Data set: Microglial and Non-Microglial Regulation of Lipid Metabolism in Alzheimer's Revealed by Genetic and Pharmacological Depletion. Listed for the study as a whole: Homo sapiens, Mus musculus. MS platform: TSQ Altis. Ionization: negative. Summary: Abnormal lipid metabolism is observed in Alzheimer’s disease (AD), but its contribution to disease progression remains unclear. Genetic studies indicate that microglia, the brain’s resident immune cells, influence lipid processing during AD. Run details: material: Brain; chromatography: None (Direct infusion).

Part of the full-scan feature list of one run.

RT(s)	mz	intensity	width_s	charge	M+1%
2	764.6	4.2e4	6	-	-
4	690.5	3.3e4	7	-	-
5	619.2	4.1e4	5	-	-
5	955.6	2.6e4	4	-	-
6	701.8	4.0e4	4	-	-
6	761.2	5.2e4	5	-	-
6	633.7	4.0e4	9	-	-
6	939.0	3.3e4	4	-	-
6	960.5	3.2e4	3	-	-
6	949.7	2.5e4	3	-	-
8	831.9	5.8e4	4	-	-
8	984.2	5.5e4	8	-	-
8	805.0	4.6e4	6	-	-
8	993.5	3.2e4	9	-	-
8	974.9	2.4e4	10	-	-
9	669.7	1.1e5	10	-	-
9	877.3	1.1e5	13	-	-
9	782.6	1.1e5	8	-	-
9	650.8	1.1e5	10	-	-
9	838.1	1.0e5	5	-	-
9	717.7	1.0e5	14	-	-
9	633.1	1.0e5	18	-	-
9	620.6	9.9e4	21	-	-
9	805.5	9.3e4	21	-	-
9	784.4	9.2e4	2	-	-
9	659.6	9.1e4	13	-	-
9	722.0	9.1e4	4	-	-
9	719.9	8.3e4	6	-	-
9	714.2	7.9e4	4	-	-
9	732.0	7.4e4	9	-	-
9	667.3	7.2e4	4	-	-
9	653.1	7.2e4	6	-	-
9	874.6	7.0e4	10	-	-
9	606.3	6.6e4	10	-	-
9	642.4	6.5e4	5	-	-
9	649.6	6.5e4	4	-	-
9	612.7	6.4e4	5	-	-
9	998.3	6.0e4	6	1	94
9	893.3	6.0e4	15	-	-
9	703.5	6.0e4	4	-	-
9	976.4	5.7e4	5	-	-
9	932.1	5.2e4	5	-	-
9	895.6	5.1e4	9	-	-
9	986.2	4.9e4	8	-	-
9	933.8	4.6e4	6	-	-
9	699.8	4.5e4	6	-	-
9	931.1	4.2e4	2	-	-
9	937.2	4.2e4	6	-	-
9	908.1	4.0e4	3	-	-
9	963.3	3.7e4	6	-	-
9	971.1	3.1e4	10	-	-
10	681.3	1.0e5	13	-	-
10	813.2	8.6e4	13	-	-
10	648.9	8.4e4	23	-	-
10	828.3	8.4e4	13	-	-
10	662.9	8.0e4	18	-	-
10	944.6	7.6e4	14	1	57
10	693.9	7.4e4	6	-	-
10	668.7	7.2e4	16	-	-
10	958.1	6.3e4	6	1	83
10	918.6	6.2e4	5	-	-
10	953.1	5.4e4	20	-	-
10	621.3	5.2e4	3	-	-
10	943.4	5.1e4	8	-	-
10	947.2	5.1e4	9	-	-
10	757.3	4.5e4	8	-	-
10	911.8	4.4e4	6	-	-
10	975.7	4.2e4	9	-	-
10	821.4	1.3e5	26	-	-
10	771.5	9.4e4	7	-	-
10	725.8	9.0e4	6	-	-
10	742.2	8.9e4	7	1	76
10	680.5	8.8e4	5	-	-
10	715.0	8.4e4	6	-	-
10	809.3	8.2e4	5	-	-
10	759.8	8.0e4	21	-	-
10	800.6	7.6e4	10	-	-
10	705.8	7.3e4	18	-	-
10	695.2	7.2e4	10	-	-
10	756.8	7.2e4	8	-	-
10	707.1	7.1e4	8	-	-
10	634.5	6.8e4	5	-	-
10	928.0	6.7e4	9	1	79
10	938.3	6.3e4	20	-	-
10	851.9	6.2e4	7	-	-
10	755.6	6.0e4	5	-	-
10	990.5	6.0e4	5	-	-
10	907.6	5.8e4	6	-	-
10	992.6	5.7e4	13	1	93
10	609.7	5.6e4	11	-	-
10	855.7	5.5e4	7	-	-
10	940.1	5.4e4	13	-	-
10	623.7	5.2e4	6	-	-
10	909.3	4.9e4	6	-	-
10	917.8	4.9e4	6	-	-
10	913.3	4.5e4	18	-	-
10	998.8	3.9e4	33	-	-
10	926.1	3.8e4	6	-	-
11	744.6	1.5e5	12	-	-
11	777.6	1.2e5	10	-	-
11	882.2	1.1e5	8	-	-
11	887.2	1.1e5	3	-	-
11	890.5	9.8e4	2	-	-
11	784.8	9.7e4	28	-	-
11	693.0	9.4e4	12	-	-
11	815.8	9.2e4	10	-	-
11	736.0	9.1e4	7	-	-
11	645.9	9.1e4	23	-	-
11	625.2	8.8e4	17	1	65
11	660.5	8.8e4	26	-	-
11	665.0	8.6e4	10	-	-
11	755.9	8.5e4	5	-	-
11	675.3	8.1e4	12	-	-
11	619.0	8.1e4	11	-	-
11	677.0	7.9e4	8	-	-
11	830.2	7.7e4	6	-	-
11	902.2	7.5e4	14	-	-
11	703.8	7.4e4	16	-	-
11	944.0	7.4e4	3	-	-
11	641.9	7.2e4	7	-	-
11	847.1	7.0e4	8	-	-
11	636.0	7.0e4	22	-	-
11	670.7	6.9e4	10	-	-
11	703.1	6.7e4	22	-	-
11	919.9	6.2e4	9	-	-
11	812.1	6.2e4	7	-	-
11	962.1	6.1e4	18	-	-
11	964.7	6.1e4	6	1	82
11	896.1	5.9e4	24	-	-
11	734.0	5.5e4	5	-	-
11	628.3	5.5e4	10	-	-
11	994.6	5.5e4	7	-	-
11	673.7	5.3e4	10	-	-
11	973.0	5.2e4	11	1	95
11	951.5	5.2e4	10	-	-
11	946.0	5.0e4	8	-	-
11	964.1	4.8e4	9	-	-
11	985.1	4.4e4	6	-	-
11	991.2	4.1e4	7	-	-
11	972.1	3.9e4	6	-	-
12	786.4	1.2e5	8	-	-
12	629.8	9.8e4	12	-	-
12	783.4	9.2e4	6	-	-
12	643.8	8.8e4	5	-	-
12	858.8	8.8e4	18	-	-
12	613.5	7.6e4	13	-	-
12	634.1	7.5e4	7	-	-
12	873.7	7.2e4	18	-	-
12	907.3	7.2e4	10	-	-
12	671.6	6.9e4	16	-	-
12	988.4	6.9e4	25	-	-
12	655.3	6.6e4	9	-	-
12	697.5	6.4e4	18	-	-
12	633.4	6.3e4	8	-	-
12	627.4	6.0e4	9	-	-
12	871.9	5.7e4	6	-	-
12	982.1	5.5e4	11	1	74
12	892.1	5.3e4	12	-	-
12	957.5	5.2e4	14	-	-
12	904.2	4.6e4	6	-	-
13	700.3	1.2e5	12	-	-
13	752.1	1.1e5	6	-	-
13	659.2	9.6e4	24	-	-
13	644.9	9.0e4	22	-	-
13	647.2	8.9e4	6	-	-
13	892.6	8.8e4	6	1	52
13	696.3	8.5e4	18	-	-
13	604.7	8.0e4	23	-	-
13	901.3	7.8e4	11	-	-
13	741.6	7.6e4	19	-	-
13	955.8	7.5e4	8	-	-
13	896.6	7.5e4	6	-	-
13	757.6	7.4e4	14	-	-
13	683.5	7.3e4	11	-	-
13	682.8	7.3e4	9	-	-
13	935.9	7.0e4	3	-	-
13	637.9	6.6e4	29	-	-
13	924.3	6.5e4	27	-	-
13	899.5	6.5e4	11	-	-
13	713.7	6.4e4	18	-	-
13	851.3	6.2e4	8	-	-
13	934.8	5.5e4	15	-	-
13	870.9	5.2e4	6	-	-
14	742.6	1.7e5	28	-	-
14	760.7	1.1e5	39	-	-
14	864.9	1.1e5	7	-	-
14	847.5	9.1e4	18	-	-
14	666.4	9.1e4	10	-	-
14	887.8	9.0e4	6	-	-
14	736.7	8.3e4	11	-	-
14	801.3	8.3e4	16	-	-
14	927.4	8.2e4	12	-	-
14	724.1	8.1e4	6	-	-
14	906.5	7.7e4	19	-	-
14	962.6	7.7e4	6	-	-
14	677.5	7.5e4	11	-	-
14	872.8	7.3e4	16	-	-
14	904.6	7.2e4	21	-	-
14	640.9	6.8e4	6	-	-
14	605.7	6.7e4	13	-	-
